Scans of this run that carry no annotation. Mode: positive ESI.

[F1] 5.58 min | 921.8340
105.0712	999
119.0878	892
131.0822	784
117.0691	651
121.1013	544
145.1050	379
107.0836	367
158.9723	348
109.0981	335
161.1467	291
107.9663	253
160.1198	247
143.0861	240
720.4951	215
133.0952	209
149.1378	209
123.1181	202
147.1182	202
153.1296	202
170.0987	202
313.2782	202
130.0699	196
594.4940	196
159.1271	190
129.0591	177
103.0549	171
156.1012	171
191.9353	171
597.4911	171
650.4023	171
217.1325	164
172.1167	152
904.7112	152
134.9998	145
111.0818	139
125.0920	139

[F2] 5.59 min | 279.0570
152.0605	999
128.0615	978
153.0663	858
115.0544	521
170.0266	482
127.0517	444
183.0436	440
129.0614	376
157.0228	363
154.0806	354
171.0393	346
133.0149	324
107.0096	282
139.0570	256
141.0814	252
145.0262	243
181.0173	149
121.0203	145
108.0173	128
106.0719	124
125.0143	115
173.0548	115
151.0580	111
240.2416	111
132.0139	107
116.0617	102
184.0553	102
118.0718	98
169.0223	94
130.0792	90
194.0871	90
144.0128	85
158.0243	85
131.0120	81
201.0408	81
105.0271	77

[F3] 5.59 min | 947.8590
131.0869	999
105.0670	824
119.0878	700
117.0668	539
145.1026	539
120.0902	487
107.0836	480
109.1024	474
157.1023	422
159.1168	402
129.0661	383
130.0745	376
121.1013	363
123.1159	357
313.2710	331
133.1022	318
103.0529	311
143.0886	311
147.1158	298
155.0879	272
486.3979	272
213.0127	214
665.4750	201
371.1566	188
537.2307	182
645.5065	182
132.0962	175
135.1210	175
161.1025	175
230.1694	175
173.1436	169
658.7885	169
154.0806	162
326.2147	149
387.2646	149
619.5061	149

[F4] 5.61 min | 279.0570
152.0655	999
128.0592	751
153.0714	609
170.0293	521
115.0566	450
133.0196	436
129.0684	397
127.0540	393
183.0408	365
157.0177	305
107.0032	280
139.0497	241
151.0580	216
154.0729	216
171.0366	213
201.0495	174
141.0668	159
106.0676	145
145.0237	131
150.0462	117
119.0722	110
147.0363	110
172.0389	96
173.0602	81
121.0181	78
181.0256	78
208.1080	78
146.0283	74
155.0777	74
176.0635	71
108.0194	67
184.0415	67
257.0550	67
116.0595	64
182.0428	64
259.1292	64

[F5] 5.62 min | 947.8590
105.0670	999
119.0878	653
117.0646	572
131.0846	462
129.0684	437
145.1050	371
159.1194	371
121.1013	271
141.0668	241
128.0662	231
148.1325	221
691.4550	221
305.2115	216
107.0879	206
133.1070	196
167.0834	196
313.2710	196
109.1024	191
171.1223	186
123.1204	171
201.1627	166
372.1704	166
155.0854	161
156.0909	161
157.1023	161
645.4909	151
103.0612	146
135.1187	146
143.0984	141
273.0390	135
324.0453	130
130.0745	125
147.1257	120
186.1348	120
239.2437	120
144.0914	115

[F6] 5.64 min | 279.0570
152.0630	999
128.0638	703
153.0663	450
170.0240	304
129.0754	285
115.0588	269
107.0074	248
133.0220	245
171.0340	234
157.0177	229
127.0540	224
139.0546	215
183.0436	202
173.0467	167
123.0001	154
141.0644	151
181.0201	143
145.0188	140
154.0729	140
151.0580	129
116.0595	121
125.0143	118
201.0524	97
131.0143	94
158.0192	92
106.0613	89
168.0793	83
182.0318	75
113.0441	73
140.0649	73
243.1011	70
130.0629	67
223.0668	65
102.0438	59
156.0092	57
215.0872	57

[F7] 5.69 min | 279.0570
153.0688	999
152.0630	931
128.0638	856
170.0266	507
171.0420	442
115.0522	407
127.0494	378
183.0352	339
129.0684	275
147.0388	264
133.0173	257
107.0053	253
139.0546	250
157.0177	239
106.0676	218
105.0754	161
201.0466	157
141.0668	153
154.0780	146
140.0649	139
123.0001	121
150.0512	118
132.0891	103
126.0435	100
119.0767	96
134.0244	96
151.0580	96
169.0276	89
172.0281	89
125.0165	82
145.0213	82
158.0243	82
102.0459	75
173.0575	75
180.0826	75
113.0419	68

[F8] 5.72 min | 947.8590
131.0846	999
119.0811	715
117.0713	568
105.0712	517
121.0991	360
145.1050	360
129.0754	355
109.1024	350
135.1115	289
313.2674	269
133.1046	264
143.0886	259
150.1364	228
107.0858	223
159.1194	213
172.1328	213
201.1714	188
314.2822	188
149.1353	183
645.4805	183
691.4873	177
138.1344	167
325.2066	167
623.5154	162
122.1077	152
171.1196	152
183.1211	147
314.1081	147
115.0544	142
367.2958	142
646.5102	142
123.0795	137
227.0572	137
141.0765	132
177.1566	132
184.1220	132

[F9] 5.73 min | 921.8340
105.0691	999
131.0846	777
119.0856	542
117.0691	537
133.0999	493
109.1003	407
158.9620	407
159.1271	389
107.0858	345
129.0730	345
552.2635	296
106.0803	278
161.1337	278
123.1272	247
135.1163	240
145.1001	234
121.0968	228
128.0546	222
313.2782	216
143.0886	210
111.0688	204
367.3037	191
149.1353	185
139.1004	179
169.0968	173
345.1248	173
473.2483	173
539.2956	166
371.1724	160
551.2543	154
185.1340	148
134.1003	142
147.0760	142
171.1062	142
216.9396	142
301.0400	142

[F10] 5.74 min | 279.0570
152.0655	999
128.0592	517
133.0196	468
153.0739	392
115.0522	366
157.0228	357
170.0266	331
139.0546	253
171.0366	253
183.0408	250
154.0755	186
129.0707	174
147.0339	154
107.0096	151
127.0494	139
106.0634	128
181.0228	110
141.0717	99
102.0438	93
150.0462	93
201.0524	93
151.0529	87
126.0183	81
145.0286	78
158.0192	70
184.0443	64
169.0862	61
119.0744	58
144.0103	58
104.9517	55
194.1128	55
134.0244	52
172.0442	52
108.0109	46
122.9933	46
116.0661	44

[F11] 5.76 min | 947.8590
105.0691	999
131.0822	886
117.0668	779
119.0856	666
313.2674	542
109.1024	446
145.0976	430
130.0745	354
133.1022	279
171.1250	274
107.0879	252
123.1181	252
186.1320	247
128.0592	231
141.0741	231
169.1021	231
135.0830	226
129.0638	215
589.4859	210
118.0718	204
168.0952	177
245.9551	177
645.4753	177
159.1271	161
461.8561	161
157.0972	156
211.1474	156
367.2919	156
387.2364	156
608.8123	156
691.4712	156
673.4211	150
147.1108	145
132.0868	140
143.0959	140
183.1211	140

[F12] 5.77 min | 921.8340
105.0691	999
109.1024	662
119.0856	619
117.0735	613
131.0893	576
161.1337	496
145.1100	490
107.0815	386
259.9236	294
143.0861	270
123.1181	251
159.1116	251
130.0722	233
133.0999	233
207.1704	221
106.0698	215
135.1163	215
158.9645	208
147.1133	202
111.0818	196
129.0730	196
121.1059	184
171.1250	178
480.2444	178
122.1031	172
434.1471	172
541.2360	165
552.2780	165
127.0678	159
185.1228	159
313.2782	153
371.1685	153
537.3302	153
107.9705	147
311.2499	147
493.2492	147

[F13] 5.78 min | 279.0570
128.0615	999
152.0605	999
153.0714	975
170.0320	669
183.0408	494
133.0220	462
139.0546	414
129.0707	322
171.0393	283
115.0500	275
157.0126	227
173.0521	215
141.0668	191
107.0032	187
127.0586	175
181.0146	175
151.0529	167
122.8504	159
119.0834	151
140.0722	143
154.0856	135
123.0046	119
102.0500	111
201.0437	107
125.0165	96
145.0213	96
148.0404	92
172.0416	92
121.0181	84
150.0537	84
103.0508	72
116.0485	72
142.0869	72
144.0103	72
169.0250	68
131.0565	64

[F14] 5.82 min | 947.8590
131.0846	999
105.0691	896
119.0901	555
159.1168	494
117.0779	429
313.2819	406
129.0730	368
145.1026	325
109.1003	260
157.1100	249
645.4909	226
141.0741	222
107.0858	191
143.0837	180
132.0915	176
149.1278	161
171.1116	157
638.4353	153
133.0999	145
692.4884	145
158.1092	142
121.1013	138
257.2453	134
321.2265	126
325.2103	119
123.1159	115
137.1047	115
921.7332	115
654.6149	107
115.0544	103
161.0973	103
371.1527	103
103.0529	100
155.0854	100
623.5307	100
691.4658	100

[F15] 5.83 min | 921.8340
131.0916	999
105.0712	992
119.0834	756
145.0976	472
552.2684	452
117.0735	378
133.1022	371
107.0858	351
129.0684	351
147.0760	338
158.9697	331
109.0981	324
132.0891	324
158.1015	317
313.2638	310
121.0968	304
159.1297	297
161.1389	283
123.1181	270
171.1116	263
143.0861	243
518.2653	243
191.0321	236
226.9616	236
553.2689	230
163.1555	223
199.1537	223
351.2602	223
168.9372	209
107.9684	203
141.0668	203
137.1358	196
554.2415	196
335.2565	189
340.2954	189
173.1436	175

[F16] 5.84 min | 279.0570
152.0605	999
128.0662	847
133.0173	381
153.0688	381
115.0566	345
183.0325	292
171.0366	279
170.0320	276
127.0563	254
157.0254	248
107.0032	237
129.0730	218
154.0755	171
182.0263	124
139.0594	121
169.0276	99
141.0717	97
114.0492	94
201.0437	83
144.0152	80
102.0479	77
151.0529	77
180.9816	77
126.0504	69
145.0237	69
130.0582	66
172.0416	66
142.0795	63
149.0354	63
122.9933	58
134.0173	58
136.0788	52
167.1495	52
200.0441	52
272.8902	52
121.0338	50

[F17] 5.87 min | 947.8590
131.0846	999
105.0712	680
119.0856	605
117.0713	508
145.1026	454
159.1219	383
133.0999	373
137.1358	367
132.0915	356
115.0500	330
129.0730	319
121.1036	281
351.2487	243
197.1290	238
147.1182	227
106.0740	221
143.0837	221
313.2819	221
155.0879	211
161.1363	211
157.1049	200
123.1136	194
109.1045	189
111.0818	189
171.1196	184
619.4908	184
645.4857	178
170.1200	173
623.5307	173
107.0921	157
183.1266	157
274.3456	157
139.1101	151
199.1479	151
189.1674	146
104.0585	140

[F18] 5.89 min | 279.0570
152.0630	999
128.0638	708
153.0663	664
170.0293	528
183.0380	478
133.0196	460
115.0544	332
106.9990	291
157.0254	281
154.0780	278
129.0684	264
171.0340	257
127.0540	207
201.0466	200
139.0570	186
184.0443	173
151.0554	149
172.0469	142
169.0276	125
122.9910	122
130.0815	119
181.0338	115
145.0139	112
243.1681	98
141.0668	88
144.0128	81
106.0571	75
165.0715	71
199.0123	71
102.0417	68
118.0652	68
121.0045	64
147.0339	61
200.0296	58
126.0481	54
194.0757	54

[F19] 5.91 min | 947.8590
131.0822	999
129.0684	726
105.0670	659
117.0713	542
119.0901	396
133.0999	368
157.0972	363
145.0976	320
107.0879	306
159.1142	269
109.1045	259
313.2855	250
691.4550	221
141.0595	212
539.2623	203
130.0745	193
351.2372	189
173.1329	184
128.0638	179
121.0946	170
143.0886	165
201.1656	165
135.1163	155
171.1250	155
619.4755	146
120.0858	141
161.1363	141
160.1120	137
185.1312	137
471.3274	137
645.4649	137
111.1184	132
146.1074	132
169.0968	132
607.2532	132
115.0588	127

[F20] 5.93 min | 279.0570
128.0592	999
152.0580	667
115.0566	544
170.0293	452
153.0663	403
133.0196	344
183.0352	332
157.0280	329
171.0366	264
129.0800	224
127.0494	218
141.0717	203
107.0011	163
151.0554	157
145.0188	154
173.0494	151
154.0780	145
116.0617	132
158.0269	114
144.0152	111
139.0570	108
119.0744	101
147.0363	95
130.0675	83
102.0459	74
163.0797	74
181.0201	74
118.0652	71
126.0458	68
150.0512	68
184.0443	65
202.0487	61
122.9956	58
125.0143	58
199.0267	58
134.0339	55

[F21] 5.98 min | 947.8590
105.0712	999
131.0846	999
119.0856	981
117.0735	957
109.1024	838
121.0991	682
145.1050	610
107.0836	526
123.1181	425
313.2819	425
143.0886	419
159.1142	389
339.2884	365
171.1169	353
129.0661	311
133.0928	299
128.0638	281
141.0717	257
106.0676	245
157.1075	233
120.0902	227
146.1074	227
239.2405	221
623.4949	221
114.1060	209
367.2606	209
115.0609	203
130.0792	203
132.0938	203
149.0928	185
118.0674	174
173.1302	168
201.1656	161
158.9594	155
555.2294	155
597.4911	155

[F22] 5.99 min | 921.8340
105.0712	999
119.0856	707
117.0691	687
131.0916	435
107.0836	381
109.1003	361
552.2731	336
145.0976	311
129.0707	302
539.2433	292
133.0975	272
554.2753	272
121.0923	262
158.9671	257
553.2737	252
149.1453	223
226.9462	213
143.0788	208
313.2638	208
169.0995	203
272.7922	183
335.1404	168
351.2372	163
159.1219	158
171.1169	158
335.2490	148
549.2720	148
115.0522	139
161.1363	139
111.0818	134
123.0818	134
510.2291	134
146.1173	129
157.0946	129
268.2357	129
506.2115	129

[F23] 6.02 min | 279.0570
128.0638	999
152.0630	937
153.0688	722
157.0228	456
170.0266	438
133.0220	405
183.0325	328
115.0588	295
171.0420	277
127.0586	248
141.0765	208
181.0201	208
129.0661	204
139.0618	200
147.0363	193
173.0521	168
151.0504	135
122.9978	120
219.0573	117
154.0755	113
108.0130	109
103.0466	91
107.0117	91
140.0649	87
106.0698	80
204.0839	77
102.0500	69
116.0573	69
130.0769	69
119.0767	66
201.0524	66
166.8798	62
168.0183	62
134.0197	58
126.0481	55
144.0128	55

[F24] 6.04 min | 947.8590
105.0712	999
131.0893	962
119.0856	936
117.0713	878
109.1024	550
129.0684	513
161.1311	460
107.0921	365
147.1207	349
121.1059	344
313.2782	307
157.1100	264
354.3232	238
649.5364	238
132.0891	233
145.1001	227
314.2822	227
130.0675	222
430.2720	217
141.0789	211
159.1116	211
171.1196	211
123.1159	206
181.1137	196
173.1329	190
216.1839	185
149.1303	180
144.0889	169
213.1590	169
133.1022	164
269.9643	164
182.1063	153
183.1128	153
203.1379	148
385.3022	148
143.0886	143

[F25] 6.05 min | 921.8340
131.0846	999
105.0691	618
119.0923	618
121.1013	517
117.0713	466
226.9523	443
107.0836	404
553.2642	370
552.2587	365
129.0614	342
405.2126	342
145.0976	320
554.2753	314
539.2433	303
313.2746	292
158.0809	270
480.2444	264
158.9594	258
120.0880	253
173.1356	253
133.0952	230
109.0981	225
115.0522	225
132.0891	225
161.1311	225
172.1328	213
159.1219	208
163.1476	208
481.2448	208
104.0606	202
157.0997	202
143.0861	196
130.0769	185
123.9345	168
128.0662	163
135.1234	163

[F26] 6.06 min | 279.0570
152.0630	999
128.0638	629
153.0714	583
170.0266	468
115.0566	436
171.0340	321
133.0220	319
157.0177	313
107.0032	210
129.0754	204
102.0438	184
183.0436	172
139.0522	135
201.0466	123
127.0586	115
119.0677	100
154.0704	100
179.9783	89
158.0321	86
134.0173	80
194.0985	77
199.0382	75
169.0223	72
245.0606	72
130.0769	66
144.0079	66
184.0387	66
114.0470	63
165.0584	63
182.0318	63
108.0088	57
103.0487	55
116.0507	55
141.0668	52
172.0281	52
262.0854	52

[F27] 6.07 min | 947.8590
117.0713	999
105.0691	642
131.0846	502
313.2746	418
129.0661	370
145.1001	326
121.0991	317
119.0834	290
109.1003	282
133.1022	264
157.1023	229
107.0858	216
173.1356	207
155.0879	198
147.1158	194
159.1090	185
161.1285	176
149.1378	172
201.1685	167
123.1181	163
645.5013	163
143.0837	145
171.1142	145
137.1287	141
111.0753	136
135.1187	136
183.1211	123
691.4766	123
160.1198	119
168.1032	119
190.1790	114
207.1086	114
619.5061	114
120.0880	110
223.9692	110
425.2151	110

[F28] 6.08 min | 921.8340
105.0691	999
131.0846	779
117.0691	576
553.2786	525
119.0834	440
121.1013	429
554.2801	356
109.1045	333
107.0858	322
539.2718	282
481.2582	265
133.0999	254
137.1335	237
147.1108	237
135.0806	226
168.8920	226
129.0638	220
540.2606	215
120.0835	209
159.1194	198
522.2368	198
143.0910	186
107.9705	181
226.9554	181
145.1050	175
552.2731	175
146.1198	169
494.2540	169
243.9536	164
390.1570	164
458.2356	164
115.0522	158
313.2855	158
123.1113	152
551.2735	152
155.0905	147

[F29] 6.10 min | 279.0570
152.0655	999
128.0592	760
170.0240	512
153.0739	478
133.0196	417
115.0478	254
171.0393	248
183.0436	230
107.0011	221
129.0730	221
141.0741	190
145.0237	184
127.0494	178
154.0806	172
151.0554	162
106.0613	150
172.0416	129
126.0481	110
169.0197	107
157.0254	101
139.0570	92
182.0318	86
131.0026	83
102.0541	80
180.0826	67
184.0387	67
121.0271	64
173.0494	64
177.0314	64
118.0652	61
119.0008	61
155.0956	61
105.0334	58
134.0244	58
125.0143	55
144.0128	55

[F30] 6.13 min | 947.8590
105.0691	999
117.0735	987
131.0893	872
119.0856	803
313.2674	514
109.1088	502
129.0684	502
171.1196	502
133.0999	456
159.1116	427
145.1001	375
121.1149	364
201.1568	323
107.0858	283
645.4961	266
143.0837	254
837.5344	254
351.2296	248
116.0639	243
123.1159	243
170.1094	243
619.4959	225
132.0844	219
597.5111	219
157.1075	214
137.1382	202
139.1559	202
106.0698	196
147.1182	196
385.2259	191
630.4780	185
120.0835	179
177.1294	179
168.0899	173
184.1248	173
691.4766	173

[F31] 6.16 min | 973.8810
131.0869	999
117.0713	787
105.0691	664
119.0834	534
645.4753	527
145.1026	438
109.1045	356
121.1081	356
647.4990	349
129.0684	322
717.5269	294
158.9774	287
159.1168	280
718.5083	280
226.9493	274
133.1093	260
157.1023	246
141.0668	233
132.0891	226
623.4949	226
111.1163	219
646.4894	219
115.0566	205
168.0846	198
149.1428	192
313.2782	178
171.1116	171
173.1221	171
351.2296	164
107.9684	157
143.0763	157
147.1257	157
148.1176	157
577.2893	157
625.5249	157
798.6432	157

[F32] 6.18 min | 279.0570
152.0630	999
153.0663	681
128.0662	632
170.0266	579
129.0638	488
127.0540	379
115.0500	363
133.0149	352
171.0313	348
183.0380	310
157.0203	299
139.0473	254
107.0053	246
151.0554	220
141.0717	208
119.0722	151
140.0625	151
154.0806	151
158.0218	129
106.0676	114
101.0377	95
184.0498	95
102.0459	87
134.0221	87
108.0109	83
142.0698	83
145.0188	83
181.0256	79
116.0617	76
146.0308	76
121.0203	72
126.0458	72
179.0927	72
130.0675	61
168.0103	61
172.0308	61

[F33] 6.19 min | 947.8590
105.0691	999
117.0691	972
131.0822	729
141.0692	709
159.1194	709
119.0811	635
145.1026	554
143.0861	526
313.2746	513
121.1013	500
115.0522	479
109.1024	364
645.4805	317
123.1181	297
129.0684	290
104.0648	283
146.1124	283
157.1100	283
161.1337	283
171.1116	270
133.0952	257
619.4807	250
135.1139	223
201.1772	216
623.4949	216
247.2467	209
106.0698	203
155.0828	203
257.2552	203
646.4842	203
652.6323	196
184.1220	189
384.1825	189
107.0836	182
206.1145	182
318.0331	182

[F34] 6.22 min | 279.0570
128.0638	999
152.0655	839
170.0266	593
153.0663	561
115.0544	381
129.0707	334
183.0352	325
107.0074	296
157.0151	287
171.0420	243
141.0717	221
127.0563	217
154.0780	208
133.0267	205
151.0605	170
139.0522	145
145.0237	142
134.0244	139
201.0553	135
119.0722	132
108.0088	129
106.0676	98
121.0158	98
144.0128	85
169.0197	82
158.0295	79
181.0146	76
102.0438	69
186.0343	66
103.0487	63
140.0528	63
184.0387	63
118.0674	57
147.0314	57
182.0318	57
146.0283	54

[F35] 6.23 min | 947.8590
105.0691	999
119.0856	838
131.0869	814
117.0691	808
129.0684	730
159.1194	515
313.2674	419
115.0544	407
109.0981	401
107.0836	377
145.1026	377
351.2334	347
149.1378	329
121.1036	323
158.9568	299
147.1207	293
135.1091	287
173.1302	281
646.5050	281
157.0997	269
619.4705	257
185.1312	245
171.1223	227
111.0796	221
320.0541	209
322.1953	209
143.0910	203
158.1067	203
556.1748	185
130.0839	180
133.1046	180
161.1311	180
314.2967	180
385.2821	174
187.1578	168
623.4949	168

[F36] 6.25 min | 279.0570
152.0655	999
128.0662	605
153.0714	529
115.0566	418
170.0293	347
129.0754	320
183.0436	310
171.0420	301
107.0032	261
157.0254	261
127.0540	218
133.0244	215
147.0363	206
154.0780	160
173.0521	160
126.0435	154
139.0570	151
141.0644	129
151.0479	129
102.0438	126
181.0228	123
202.0458	123
119.0722	120
118.0696	111
123.0024	83
116.0551	68
203.0942	68
169.0250	65
108.0088	61
179.0790	61
144.0152	58
158.0295	55
199.0382	55
134.0173	52
145.0188	52
172.0389	52

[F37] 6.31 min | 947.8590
105.0733	999
131.0893	975
119.0856	740
117.0713	668
129.0684	626
143.0861	566
109.1003	548
128.0592	481
161.1285	445
145.1050	433
133.0999	427
123.1136	415
313.2746	403
147.1182	325
142.0893	319
149.1303	319
121.0991	283
130.0722	271
159.1271	265
351.2372	253
132.0915	223
173.1383	217
325.2029	217
917.7495	217
135.1163	205
939.6789	199
196.1306	193
107.9705	187
103.0549	180
181.0999	180
645.4909	180
139.1463	175
155.0828	175
619.4653	175
221.1336	162
597.5011	162

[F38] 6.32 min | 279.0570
128.0615	999
152.0605	727
153.0688	631
170.0293	574
115.0544	511
171.0340	418
183.0380	402
107.0032	378
133.0220	375
129.0638	345
127.0586	242
139.0497	226
151.0554	219
102.0438	176
154.0831	166
147.0314	139
157.0254	139
141.0741	136
201.0524	133
103.0591	129
169.0250	123
181.0173	116
123.0001	113
145.0213	113
121.0158	106
108.0045	100
180.0359	100
116.0617	90
118.0763	86
170.8226	83
109.0191	76
125.0165	76
209.1098	76
158.0243	73
194.1099	70
202.0487	70

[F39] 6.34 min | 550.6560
298.3551	999
296.3299	443
299.3561	347
149.0229	278
297.3311	208
170.1921	203
195.0804	187
129.0730	171
389.1917	144
107.9577	107
119.0856	107
300.3623	107
143.0812	102
130.0699	96
288.0759	91
340.3030	91
419.2199	91
160.1146	85
369.0822	85
405.1961	85
185.1367	80
233.1434	80
128.0592	75
352.4001	75
385.1415	75
161.0168	69
171.1169	69
241.0637	69
432.1925	69
147.0810	64
199.1075	64
401.1822	64
434.1769	64
462.1904	64
153.0638	59
183.1238	59

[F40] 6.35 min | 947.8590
131.0846	999
105.0712	965
119.0856	919
117.0646	664
109.0960	530
129.0661	490
107.0921	469
159.1245	409
313.2782	382
121.0991	375
107.9705	355
115.0522	335
141.0717	295
143.0812	295
173.1383	295
135.1163	288
147.1232	268
145.0976	261
171.1089	261
161.1233	255
133.1022	241
134.1050	208
186.1515	208
293.2280	208
137.1358	201
619.4807	201
155.0828	194
185.1340	194
128.0708	188
691.4550	181
122.0647	174
181.1137	174
169.0995	168
367.2880	168
645.4857	168
103.0529	161

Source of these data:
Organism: Gambierdiscus balechii
Study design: Three Gambierdiscus strains from the Philippines were compared for secondary metabolite diversity and 44-methylgambierone production using untargeted UPLC-MS/MS and molecular networking. The design compares two species and strains, with culture replicates injected in DDA mode.
Method: DDA UPLC-HRMS/MS
Material: dinoflagellate cell extract
Strain: Gtox112513
Study: Global mass spectrometric analysis reveals chemical diversity of secondary metabolites and 44-methylgambierone production in Philippine Gambierdiscus strains
